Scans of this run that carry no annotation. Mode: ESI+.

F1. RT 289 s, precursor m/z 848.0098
504.3134 42
505.3167 14
522.3231 100
523.3270 33
524.3271 10
540.3351 7
562.3173 19
563.3215 6
580.3262 54
581.3301 17

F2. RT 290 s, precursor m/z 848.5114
504.3131 45
505.3163 16
522.3231 100
523.3263 36
524.3264 9
544.3088 7
562.3172 21
563.3192 7
580.3259 60
581.3315 20

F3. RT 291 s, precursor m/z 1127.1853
504.3135 17
522.3228 100
523.3272 35
524.3246 10
540.3328 16
575.3719 9
580.3279 52
581.3310 17
1115.6886 16
1116.6979 10

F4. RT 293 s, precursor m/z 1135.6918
504.3098 10
522.3220 73
523.3270 25
540.3339 14
562.3154 9
575.3712 21
580.3275 100
581.3287 29
582.3279 9
1115.6892 10

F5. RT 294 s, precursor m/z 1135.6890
504.3121 10
522.3243 76
523.3258 24
540.3358 15
562.3170 10
575.3727 23
576.3741 10
580.3275 100
581.3320 32
1115.6947 12

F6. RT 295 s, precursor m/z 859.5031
504.3137 19
505.3174 6
522.3245 40
523.3289 20
544.3046 9
562.3160 34
563.3169 10
580.3267 100
581.3313 34
582.3333 12

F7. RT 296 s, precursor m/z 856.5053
504.3125 28
505.3155 9
522.3231 65
523.3262 23
526.2993 9
544.3057 10
562.3181 37
563.3202 11
580.3264 100
581.3315 33

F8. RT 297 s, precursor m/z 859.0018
504.3120 21
522.3219 48
523.3307 13
526.2962 8
544.3112 12
562.3166 34
563.3218 10
580.3282 100
581.3298 31
582.3351 8

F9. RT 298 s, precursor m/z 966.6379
379.2996 17
464.2773 4
502.2979 5
504.3133 81
505.3173 31
506.3151 9
522.3237 100
523.3275 29
524.3235 12
580.3160 3

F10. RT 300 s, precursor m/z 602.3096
147.9996 2
149.9919 1
527.3132 1
528.2927 2
562.2912 1
586.2479 1
596.2914 1
600.1930 1
600.2900 13
602.3109 100

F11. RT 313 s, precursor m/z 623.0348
331.9551 13
393.9694 22
413.9780 13
415.9724 11
455.9869 17
475.9948 21
477.9901 35
540.0063 100
558.0157 29
623.0329 98

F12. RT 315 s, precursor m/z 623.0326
331.9582 14
393.9675 19
413.9782 15
455.9891 22
475.9936 19
477.9879 37
540.0053 93
541.0110 14
558.0161 30
623.0327 100

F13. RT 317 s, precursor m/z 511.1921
145.1048 12
171.1227 11
173.1324 8
185.1356 7
213.1568 7
227.1809 8
253.1952 9
323.1418 19
454.3369 7
511.1931 100

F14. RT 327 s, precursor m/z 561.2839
142.9398 61
148.0043 100
201.1652 14
506.3328 36
507.3387 9
526.2968 56
527.3002 26
528.3109 51
544.3052 12
561.2824 90

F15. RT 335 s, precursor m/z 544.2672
98.9892 11
104.1057 14
124.9991 12
145.1029 10
184.0743 100
187.1469 10
200.1496 10
201.1653 13
381.2975 11
506.3203 23

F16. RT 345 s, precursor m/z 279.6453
104.1086 39
124.9987 18
131.0011 13
149.0126 19
184.0740 100
190.9615 17
216.9813 52
228.9801 38
240.0981 23
246.9850 13

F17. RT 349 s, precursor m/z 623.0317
331.9553 17
393.9691 23
413.9775 19
415.9703 17
455.9858 22
475.9904 25
477.9890 42
540.0068 90
558.0149 43
623.0286 100

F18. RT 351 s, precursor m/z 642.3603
122.0605 9
140.0688 8
152.0696 7
188.0927 44
206.1046 14
220.0376 11
339.2875 100
340.2897 27
540.3165 10
558.3205 19

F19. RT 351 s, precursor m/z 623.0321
393.9722 28
413.9788 17
415.9742 16
455.9891 23
475.9957 26
477.9874 36
540.0087 100
541.0135 14
558.0191 36
623.0335 100

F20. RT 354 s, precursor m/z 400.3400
144.1020 42
184.0723 13
239.2381 22
240.2337 12
341.2312 11
341.2622 23
366.3092 20
367.3017 12
398.3235 11
400.3413 100

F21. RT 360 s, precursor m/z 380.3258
109.1014 2
126.0676 5
128.0833 4
277.2627 9
320.3064 6
348.2988 100
349.3034 21
380.3245 14

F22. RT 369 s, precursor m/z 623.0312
299.1272 14
393.9676 20
413.9751 13
415.9749 13
455.9920 17
475.9964 21
477.9892 39
540.0076 100
558.0181 28
623.0333 83

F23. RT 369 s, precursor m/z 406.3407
126.0688 9
184.0752 8
261.2533 10
303.2774 9
304.2906 7
346.3250 10
374.2392 9
374.3159 100
375.3203 34
406.3362 36

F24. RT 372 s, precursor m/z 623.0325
283.0163 15
339.2849 13
393.9675 26
475.9910 19
477.9872 39
540.0051 100
541.0062 13
558.0134 26
621.3034 15
623.0384 75

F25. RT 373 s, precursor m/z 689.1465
184.0749 17
348.9915 8
349.0599 61
350.0636 10
363.0741 100
364.0649 18
365.1351 17
367.0791 5
526.2907 5
568.3077 5

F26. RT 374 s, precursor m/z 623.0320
331.9560 11
393.9693 20
413.9749 13
415.9685 12
455.9876 18
475.9914 26
477.9875 43
540.0069 100
558.0181 31
623.0297 91

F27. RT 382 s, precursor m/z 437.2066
241.0018 35
259.0117 21
271.0885 26
283.0872 17
297.0636 100
301.1385 25
315.0749 56
353.1239 43
371.0025 18
409.1884 19

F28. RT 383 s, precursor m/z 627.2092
184.0677 4
301.0588 3
301.1402 100
302.1424 18
303.1416 2
349.0587 15
350.0602 3
624.0316 4
625.0546 2

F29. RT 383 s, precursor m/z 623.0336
301.1376 35
393.9692 21
413.9759 15
455.9820 22
475.9874 21
477.9878 37
540.0049 100
541.0070 17
558.0183 36
623.0327 98

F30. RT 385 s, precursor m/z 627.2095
184.0778 3
301.0676 6
301.1403 100
302.1443 17
349.0615 16
350.0559 2
623.9940 2
624.0411 2

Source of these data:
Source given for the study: animalia
Mass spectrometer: maXis
Preparation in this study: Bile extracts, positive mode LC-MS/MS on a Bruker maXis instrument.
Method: positive mode LC-MS/MS, maXis
Material: bile
Study: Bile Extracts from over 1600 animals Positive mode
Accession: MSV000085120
